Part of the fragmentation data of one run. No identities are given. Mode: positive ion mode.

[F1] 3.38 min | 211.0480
84.9195=24
86.0184=18
86.0572=111
98.0126=46
114.9990=17
126.9272=20
138.0637=69
139.9833=23
141.0389=21
141.9946=18
154.0018=42
155.0827=29
167.9942=29
168.9983=154
170.1815=37
183.0638=63
183.9927=18
185.0859=26
192.9851=103
193.9983=24
197.0256=17
211.0479=1000

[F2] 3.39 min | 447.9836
115.0011=179
130.0066=708
130.9884=401
136.0134=214
144.0137=198
147.0457=222
155.0080=195
169.0084=191
170.0119=249
187.9863=448
206.0228=315
216.0040=529
228.9908=230
229.0521=296
235.0403=280
298.9864=335
339.8519=187
374.0192=381
401.9974=307
420.0018=611
421.0171=202
447.9782=1000

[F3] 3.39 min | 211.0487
86.0560=103
87.0597=19
98.0158=36
99.0045=14
114.0382=24
114.9960=12
126.9938=13
132.9187=12
138.0656=23
139.9856=14
152.9914=22
154.0031=17
155.0073=15
166.0452=19
166.9665=13
168.9990=70
175.0672=14
183.0656=67
184.0753=14
192.9270=18
192.9863=48
211.0483=1000

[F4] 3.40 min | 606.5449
136.0127=542
154.0546=266
155.0097=174
183.0637=106
217.0348=144
226.9994=167
230.0087=1000
231.0113=246
245.0145=154
281.0630=98
337.0703=338
338.0680=127
342.0264=145
344.0226=399
345.0297=169
365.0538=299
399.0210=99
455.0543=105
472.0308=117
583.0580=164
594.0562=99
604.0202=97

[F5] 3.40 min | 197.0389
94.0216=20
98.0169=75
100.0317=109
101.0325=28
108.0195=78
110.0195=31
121.0257=27
125.9102=30
133.9494=25
136.0350=26
141.0762=17
151.9828=28
152.0384=22
153.9878=27
154.0057=126
154.9862=26
162.9878=26
169.0576=135
178.0397=21
181.9723=16
197.0393=1000

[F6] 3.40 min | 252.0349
95.0298=41
110.0200=73
116.0175=66
120.0305=49
121.0118=41
122.0325=62
123.0355=794
125.0169=43
129.9762=99
130.0049=953
141.0605=41
144.0793=51
155.0394=58
162.0186=45
174.8976=49
177.9825=47
190.8839=49
196.7880=62
204.0290=43
216.9477=43
233.0575=56
252.0355=1000

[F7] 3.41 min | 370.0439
86.0577=163
132.0430=29
159.9766=108
177.9790=414
178.9830=72
183.0661=158
186.0133=37
187.9611=49
204.9800=36
205.9627=372
206.9670=39
211.0468=136
216.9767=26
229.0018=31
229.0516=728
230.0544=88
242.0370=34
255.0067=42
273.0123=1000
274.0157=203
300.9936=844
301.9963=139

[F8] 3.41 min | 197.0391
80.9117=44
85.0014=27
94.0226=32
97.9490=36
98.0158=109
100.0300=36
108.0198=43
109.0474=40
121.0196=25
122.0377=48
124.0565=156
139.0258=35
140.8864=36
141.0760=48
149.9187=32
151.9906=49
154.0025=43
155.0204=29
164.9863=43
167.0004=27
169.0572=73
197.0395=1000

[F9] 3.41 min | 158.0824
90.9045=84
102.0306=63
102.0476=116
111.0668=53
132.9542=84
142.9111=98
158.0841=1000

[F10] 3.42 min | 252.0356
84.0412=157
91.0147=123
117.0366=82
123.0353=351
124.0390=78
129.9743=60
130.0060=1000
134.0162=119
165.0661=97
169.9038=82
171.9830=131
174.9273=93
177.0499=82
178.8975=104
195.0258=104
203.0185=198
207.0378=48
211.0291=75
213.9303=108
227.8895=63
252.0362=597

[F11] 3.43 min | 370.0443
86.0575=236
131.9944=55
132.0435=31
159.9818=122
177.9806=586
178.9831=46
183.0683=146
186.0199=36
205.9639=361
206.9664=63
211.0498=71
222.9834=34
229.0490=450
230.0529=77
230.9773=37
253.0107=27
254.9966=32
270.9289=31
273.0115=1000
274.0111=100
300.9932=774
301.9962=126

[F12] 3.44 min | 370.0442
86.0576=136
132.0399=78
159.9777=158
167.9977=43
177.9798=556
178.9815=51
183.0708=94
187.9581=75
204.9770=72
205.9636=389
211.0462=113
229.0520=791
230.0537=79
241.9778=71
269.0448=63
273.0120=941
274.0101=63
275.0173=54
300.9401=45
300.9942=1000
301.9952=129
306.9399=45

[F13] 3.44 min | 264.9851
82.0319=60
86.0581=88
87.0589=76
97.0556=85
113.0095=60
121.0252=85
121.0411=63
145.0310=88
155.0065=76
158.9793=57
175.9664=66
202.9076=85
207.0275=69
208.9191=63
209.0099=97
219.0143=100
224.9013=91
224.9250=130
226.9531=66
236.9677=69
259.0328=54
264.9854=1000

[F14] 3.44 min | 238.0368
84.0066=66
97.9469=68
108.0317=68
109.0149=63
121.0374=61
125.9843=68
126.0004=158
137.0328=68
148.0076=80
150.0083=78
167.0462=56
169.9717=63
178.0422=854
191.9811=73
192.0180=63
193.0228=68
197.0388=85
206.0442=78
210.0032=61
211.9473=56
212.0299=71
238.0378=1000

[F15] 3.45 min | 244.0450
84.9212=79
85.0274=336
86.0579=1000
98.0155=76
113.0104=87
114.0134=113
120.0275=566
125.9855=79
132.0408=509
151.9524=76
151.9923=83
153.0622=98
154.0089=102
155.9998=87
172.0425=219
179.9359=83
182.9808=113
198.0630=76
199.0673=166
199.9563=87
225.0358=98
230.9418=94

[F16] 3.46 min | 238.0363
95.0232=27
109.0116=69
121.9987=27
136.0098=27
137.0220=27
139.0197=43
145.0206=27
148.0095=210
150.0201=34
150.0607=30
156.0177=27
160.0378=35
167.0411=28
178.0133=30
178.0415=1000
178.0970=48
179.0470=80
214.8490=27
214.9265=27
220.0330=28
226.9800=28
238.0344=991

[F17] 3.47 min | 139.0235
95.0169=59
96.0212=129
109.0279=182
110.0125=66
111.0389=49
114.9661=106
121.0188=224
139.0230=1000

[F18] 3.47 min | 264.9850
115.0001=126
127.9431=118
153.9857=143
160.0414=97
166.9915=105
179.0038=118
181.9998=84
192.9910=143
201.9252=113
210.9816=92
220.9963=97
222.0065=88
243.9982=84
247.0201=118
262.7941=139
263.0206=113
264.9842=1000

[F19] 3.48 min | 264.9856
106.0005=179
128.0544=119
150.0504=81
152.0074=153
166.0167=89
168.9953=187
175.9927=102
192.9721=128
206.0308=72
211.9765=128
222.9209=128
222.9731=85
264.9887=1000

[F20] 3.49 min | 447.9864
106.0010=169
136.0147=309
143.0079=225
144.0157=174
170.0233=157
187.9841=1000
188.9872=186
205.0079=144
211.8996=153
220.9872=220
229.0802=165
238.9717=148
243.0082=233
253.0453=153
259.9738=148
275.0207=161
279.0081=178
307.0056=186
319.0027=369
319.9968=153
419.9962=182
447.9841=742

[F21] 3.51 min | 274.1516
88.0344=16
92.0147=23
97.0596=18
102.0446=20
105.0157=19
116.0183=23
136.0148=15
149.9933=83
171.9963=21
206.8816=21
215.0298=18
217.0309=15
228.0365=111
230.1418=25
233.0227=20
238.9901=18
242.9948=17
256.1462=34
257.1365=17
268.9615=23
269.3228=22
274.1508=1000

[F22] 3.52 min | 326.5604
83.0236=105
98.9250=155
110.0114=114
129.9912=233
169.0553=416
182.0143=160
185.0813=443
186.0866=110
213.0719=105
227.0080=338
228.0020=110
234.0165=105
243.9778=151
244.0183=1000
250.0153=105
254.9306=123
276.0260=119
281.0608=173
283.0397=110
297.9934=196
310.0394=114
316.0034=119

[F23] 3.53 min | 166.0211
83.0206=108
84.9219=532
88.9115=95
102.9256=173
103.0074=117
109.0005=104
109.0488=143
120.0266=1000
120.9261=100
121.0214=95
123.0345=182
124.0324=532
125.0153=177
127.9520=95
133.0144=104
134.0386=125
139.0616=234
140.0640=108
147.0186=104
149.0061=95
161.9346=134
166.0219=944

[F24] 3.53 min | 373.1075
79.0171=66
84.0400=146
90.9406=66
120.0291=92
132.0454=66
133.0420=72
135.0580=80
157.0734=66
159.0493=133
200.0620=80
213.0701=80
245.0432=76
246.0452=64
252.9926=66
305.0174=109
306.9010=64
307.9595=74
320.3240=66
355.1032=1000
355.1483=70
356.0872=86
356.1136=146

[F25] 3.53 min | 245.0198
81.0328=66
85.9265=69
93.0301=122
118.0213=152
119.0113=69
120.0245=544
124.0254=64
125.0300=72
127.0547=83
132.0448=66
152.9893=80
154.0087=135
158.9257=91
175.0533=80
180.9842=75
181.0175=80
201.0498=215
217.0383=163
224.0284=94
226.0248=72
233.9259=86
245.0192=1000

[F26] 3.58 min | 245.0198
85.0076=147
95.0034=207
117.9055=160
118.0308=167
120.0266=1000
124.9776=100
126.8605=107
130.9905=153
148.0236=180
152.9988=93
154.0037=167
156.0194=120
159.0188=107
172.0365=127
179.9446=227
185.9222=127
198.8718=167
200.0075=167
204.9752=120
217.0418=180
218.9911=127
245.0192=673

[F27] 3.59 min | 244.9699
86.0615=17
98.0148=20
113.0088=26
116.0474=23
118.0057=20
118.0325=19
120.0273=156
124.0380=25
153.9996=34
157.9159=19
170.0202=23
183.9930=17
192.9701=23
197.0474=17
201.0441=29
203.9764=22
212.0498=21
217.0274=23
218.8601=23
226.0483=22
232.0270=21
244.9696=1000

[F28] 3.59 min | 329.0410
83.0404=60
85.0003=58
86.0552=105
148.0107=1000
149.0128=92
154.9543=66
155.9208=60
169.9718=56
186.0858=64
186.9392=79
208.0063=667
209.0084=111
213.0238=64
215.9890=58
217.0268=79
229.0654=62
234.0443=62
244.0257=137
245.0236=109
249.0298=75
280.9776=70
329.0380=837

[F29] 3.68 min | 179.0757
91.0222=23
120.0277=17
121.9395=18
122.0295=112
123.0362=411
123.0992=21
124.0384=16
131.9174=18
134.0135=17
134.9790=19
135.0289=38
136.0405=32
137.0442=45
144.9972=16
148.9572=52
149.9161=19
149.9603=28
150.9559=22
154.9288=21
155.9601=20
176.9924=18
179.0751=1000

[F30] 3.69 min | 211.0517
82.0308=22
86.0572=39
98.0172=101
114.0409=47
114.0649=18
124.0591=15
127.0298=23
138.0459=18
138.0677=45
152.9970=52
154.0058=44
155.0029=15
155.0862=28
156.0078=15
161.9615=17
167.0826=18
183.0702=44
185.0272=17
191.9597=15
193.0125=14
199.0133=14
211.0512=1000

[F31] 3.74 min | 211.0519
80.9134=30
80.9985=32
86.0575=74
98.0169=201
98.0523=26
104.9865=29
114.0402=38
138.0690=61
142.1321=27
150.9944=39
153.0011=67
153.9556=29
154.0038=104
155.0891=113
158.9239=30
167.0071=40
168.0227=29
168.9639=42
172.8777=37
180.0281=40
183.0694=89
211.0507=1000

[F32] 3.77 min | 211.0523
82.0312=22
84.0095=20
84.9264=18
86.0588=176
98.0157=49
109.0267=32
110.0235=19
114.0408=30
116.0580=24
125.9865=18
126.9864=21
138.0711=41
141.0395=19
152.0528=26
154.0099=43
155.0848=28
164.0269=20
166.9859=26
168.0641=18
183.0691=79
184.0702=21
211.0537=1000

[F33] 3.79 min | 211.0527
84.0293=22
86.0591=142
98.0257=21
114.0418=46
115.9505=19
125.0181=23
138.0684=76
153.9733=22
154.0073=36
155.0140=23
156.0915=28
164.0199=25
164.9868=19
165.0324=16
165.0605=33
167.0283=34
176.9836=26
178.9731=24
183.0682=159
190.0262=37
192.9131=24
211.0531=1000

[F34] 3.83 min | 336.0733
91.0137=83
95.0418=62
118.9983=181
120.0270=81
122.9920=158
130.9959=45
135.9926=46
136.0161=1000
137.0186=79
146.9803=127
147.9058=45
155.0744=172
164.9839=372
177.0239=46
182.0039=826
183.0062=157
201.0389=79
216.9577=55
218.9731=67
268.8403=52
285.0630=50
330.9837=77

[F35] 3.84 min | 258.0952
86.0593=721
87.0640=87
107.0044=52
107.0401=46
121.0302=35
127.0581=299
132.0460=1000
133.0465=86
134.0375=28
139.0268=52
147.0521=36
153.8961=28
183.0924=40
197.9854=47
212.1015=46
220.7858=38
223.0721=32
232.9908=38
239.9534=58
240.0941=52
244.9884=51
254.8218=28

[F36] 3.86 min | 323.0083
101.0280=65
116.0164=71
135.8751=48
183.9397=48
184.9577=65
185.0846=50
220.8061=58
227.0057=63
244.0303=45
251.0197=255
254.9135=52
256.7181=48
266.0395=52
270.0275=45
276.0245=58
276.9924=50
278.9129=48
280.0670=45
298.9688=54
301.8720=48
318.9457=52
323.0067=1000

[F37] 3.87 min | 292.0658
103.0078=24
104.0083=15
120.0289=973
121.0044=12
121.0336=116
127.0570=81
128.0551=26
132.0007=26
136.0172=14
148.9943=49
166.0149=1000
167.0168=114
171.0206=18
177.9608=15
184.0217=14
207.0288=13
234.0406=20
242.1511=14
246.0707=15
266.1060=18
275.9297=15
288.9451=15

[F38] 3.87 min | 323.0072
86.0604=101
113.0109=88
127.0281=91
162.0313=75
166.0088=68
183.0327=81
185.0869=84
198.9887=68
202.7888=68
214.0521=84
223.0156=68
230.7629=104
236.9203=71
251.0191=104
252.0179=71
262.9744=78
267.0484=84
274.9588=78
292.9980=143
296.0239=84
297.3008=78
323.0115=1000

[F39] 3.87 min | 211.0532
84.9258=27
86.0591=315
98.0185=74
99.0210=21
99.0510=23
114.0335=22
125.9315=21
136.0380=34
138.0684=158
143.0237=27
148.9374=20
149.9996=23
152.9657=35
154.0082=58
165.0767=35
166.0504=20
167.0817=24
171.0185=22
183.0730=98
192.9944=29
208.8483=27
211.0546=1000

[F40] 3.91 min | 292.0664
80.9146=82
103.0114=168
107.0039=137
118.0134=76
119.0054=79
120.0302=1000
121.9775=69
126.9166=62
156.9175=72
163.8173=69
166.0136=478
167.0172=227
193.0306=131
193.9932=79
214.9317=79
218.9792=65
230.9319=69
233.8429=86
251.9524=113
256.8348=89
280.7046=110
282.0093=86

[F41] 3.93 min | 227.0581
84.9286=42
93.0276=32
105.0241=37
119.0352=49
120.0168=29
121.0276=85
125.0213=39
138.9939=64
139.0212=49
139.9805=27
141.0095=38
141.0442=31
143.9383=51
157.0351=27
169.0274=27
171.0314=37
181.0308=74
197.9949=37
203.9319=36
211.0303=121
212.0398=88
227.0585=1000

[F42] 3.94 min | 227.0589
85.0640=56
86.0564=64
121.0275=77
128.9075=105
132.9109=54
139.0279=90
142.0034=51
142.0450=43
159.0274=64
165.8725=61
170.0261=46
171.0081=54
179.9048=46
181.0008=61
181.0235=210
183.0614=92
184.0313=54
185.0422=51
198.0385=49
203.9309=77
205.0504=87
227.0576=1000

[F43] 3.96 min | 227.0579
106.0356=103
116.9233=155
124.0278=127
125.0182=113
136.8801=193
148.8994=89
151.9520=89
162.0253=89
162.9443=85
169.0332=108
181.0190=347
182.7866=89
186.8665=89
196.0526=169
197.0075=113
198.9979=225
208.0052=99
208.9872=99
211.0226=113
212.0378=103
212.9685=146
227.0583=1000

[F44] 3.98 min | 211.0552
86.0599=158
87.0665=39
98.0176=78
110.0111=20
114.0406=41
125.0202=27
127.0250=22
130.0002=40
131.8773=19
131.9695=25
135.0354=23
138.0703=137
154.0095=121
155.0829=22
165.0701=23
167.9978=21
171.0005=36
179.9345=27
183.0695=90
184.0755=25
195.9955=34
211.0537=1000

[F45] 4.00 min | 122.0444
79.0201=71
93.0345=30
98.9503=26
99.9038=25
103.0110=63
104.9995=34
105.0252=1000
106.0285=112
116.9438=23
122.0459=312

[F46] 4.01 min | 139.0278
81.9909=74
108.0230=64
109.0253=117
113.9413=48
121.0236=348
131.9720=114
139.0264=1000

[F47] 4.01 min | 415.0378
84.0444=24
91.0169=28
96.9879=16
102.9879=14
105.0238=15
107.0413=49
108.0436=24
118.0251=16
119.0354=1000
120.0374=102
133.0055=24
135.0237=144
136.0284=32
147.0007=16
174.9040=15
193.0923=15
200.9194=17
296.0775=15
332.0551=15
335.0087=14
352.9391=15
366.9681=19

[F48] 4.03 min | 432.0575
84.9925=36
99.0028=32
107.0398=64
110.9954=67
118.9489=17
119.0349=1000
120.0370=81
129.0019=66
133.0045=21
135.0237=460
136.0022=16
136.0293=17
143.0300=20
147.0015=29
164.8748=17
231.0160=25
281.0179=80
282.0287=24
299.9839=59
412.8521=17
415.0251=91
416.0312=22

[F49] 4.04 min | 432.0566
80.9981=25
91.0198=20
98.9989=25
107.0407=129
109.0184=26
119.0359=1000
120.0356=58
128.9989=33
130.0025=26
133.0098=28
135.0016=31
135.0245=308
136.0263=58
144.0195=21
147.0049=42
165.9991=18
232.9860=26
281.0222=69
287.1021=18
384.9699=21
415.0358=105
416.0432=36

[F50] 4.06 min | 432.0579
90.9956=42
91.0213=54
107.0394=144
110.9970=90
119.0365=1000
120.0383=123
128.9984=73
133.0066=66
135.0262=393
147.0056=46
165.9669=54
183.0697=49
214.8387=46
232.9661=46
281.0208=145
292.9312=55
294.0228=46
299.9837=58
322.9616=43
337.0079=43
339.9626=54
415.0276=69

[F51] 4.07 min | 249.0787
91.0170=90
110.9973=73
125.0369=101
135.0203=264
151.9200=73
155.9823=122
162.9777=212
164.9312=104
168.9085=73
168.9812=243
169.9870=160
171.9558=69
177.9818=208
179.9391=87
184.9736=87
188.9744=94
189.0226=69
207.9614=149
211.0513=69
226.9959=177
232.0155=76
249.0760=1000

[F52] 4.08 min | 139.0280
82.0195=60
92.0235=72
109.0315=176
111.9022=35
120.9837=37
120.9941=44
121.0154=144
122.0264=30
133.9513=37
139.0274=1000

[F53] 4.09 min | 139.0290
83.0267=65
83.0510=44
83.9423=60
90.9070=39
91.0187=86
93.0033=49
97.9488=67
98.9635=39
109.0299=44
115.9497=29
119.9940=41
121.0242=500
123.9894=109
134.0012=67
139.0269=1000

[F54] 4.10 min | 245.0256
115.9542=163
120.0293=616
120.9930=103
124.0365=251
126.0281=84
126.0661=89
143.9388=143
156.0102=148
159.9773=99
161.9407=89
168.9850=54
176.9325=138
197.0328=64
223.9901=143
245.0270=1000

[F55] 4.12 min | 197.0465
84.9920=44
98.0156=90
109.0313=29
124.0607=165
125.0635=32
127.0321=47
137.0125=32
154.0104=171
169.0648=254
172.9525=48
178.0482=36
197.0458=1000

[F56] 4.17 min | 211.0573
84.9266=50
85.0064=23
85.0308=27
86.0451=23
86.0600=115
98.0187=60
99.0212=30
114.0463=41
120.9961=27
122.0339=24
127.0339=61
138.0711=153
140.0144=27
145.9642=25
150.0180=24
154.0060=89
161.9345=27
183.0750=81
184.0476=25
185.0876=23
194.9451=26
211.0560=1000

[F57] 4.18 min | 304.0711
81.0355=72
95.0444=48
104.0089=523
106.0029=48
122.0494=50
132.9753=207
133.9782=46
147.0222=66
149.9959=1000
151.0009=159
155.0797=117
160.8870=54
174.9694=78
180.1065=50
189.9856=60
244.0256=44
253.8317=66
256.0826=193
258.0853=74
261.0160=70
290.9200=54
302.1788=54

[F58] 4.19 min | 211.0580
84.9225=19
85.0494=21
86.0607=164
87.0608=46
98.0213=54
114.0456=59
122.0319=21
124.9991=19
133.9564=19
138.0723=47
151.8763=27
154.0087=31
155.0181=26
155.0722=21
155.0932=69
166.0536=80
183.0688=52
184.9849=22
185.0943=20
190.9451=25
194.0380=21
211.0566=1000

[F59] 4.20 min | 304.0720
81.0342=154
85.0672=107
86.0595=101
103.9878=95
104.0099=644
105.0110=92
131.0249=113
132.9758=252
137.0118=71
149.9966=1000
150.9949=110
155.0292=92
155.0773=314
188.0705=113
191.9768=77
204.9789=95
256.0880=169
257.7805=119
261.0268=107
271.9977=74
301.0145=77
302.1667=151

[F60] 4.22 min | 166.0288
84.9241=600
102.9284=181
120.0291=358
122.0329=146
124.0366=539
125.0281=115
125.9359=246
126.0265=73
131.9738=77
135.0379=158
136.0432=123
138.9424=123
139.0714=335
149.0125=158
153.9981=69
166.0305=1000

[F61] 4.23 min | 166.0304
83.0294=85
84.9246=827
95.0312=133
102.9288=218
107.0054=92
109.0326=70
119.0359=78
120.0319=461
123.0346=74
124.0360=1000
125.9310=48
135.0394=96
136.9776=81
139.0676=89
143.9352=159
147.0112=89
148.0199=210
149.0001=103
152.0028=103
161.9433=173
166.0315=956

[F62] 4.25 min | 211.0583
81.9285=28
86.0590=119
114.0136=24
114.0430=36
116.0174=17
126.0788=26
129.8772=22
133.9593=24
154.0108=126
155.0177=29
155.0906=24
156.0174=25
183.0765=62
194.0441=23
197.8854=23
204.8197=14
206.9805=19
211.0572=1000

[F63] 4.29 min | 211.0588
86.0608=91
97.0248=27
98.0205=84
100.0234=14
112.9986=41
113.9805=27
114.0430=44
115.0448=22
125.9325=22
127.0284=24
138.0721=52
142.0296=33
148.0518=20
151.0137=33
153.0003=35
154.0097=67
169.0259=24
183.0757=139
186.9961=27
195.9970=41
211.0588=1000

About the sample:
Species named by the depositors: Escherichia coli
MS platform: maXis 4G
Extract: solid-phase extraction, methanol eluate
Material: culture supernatant
Medium: tryptic soy broth
Dataset: AMG Bloom Attack
Accession: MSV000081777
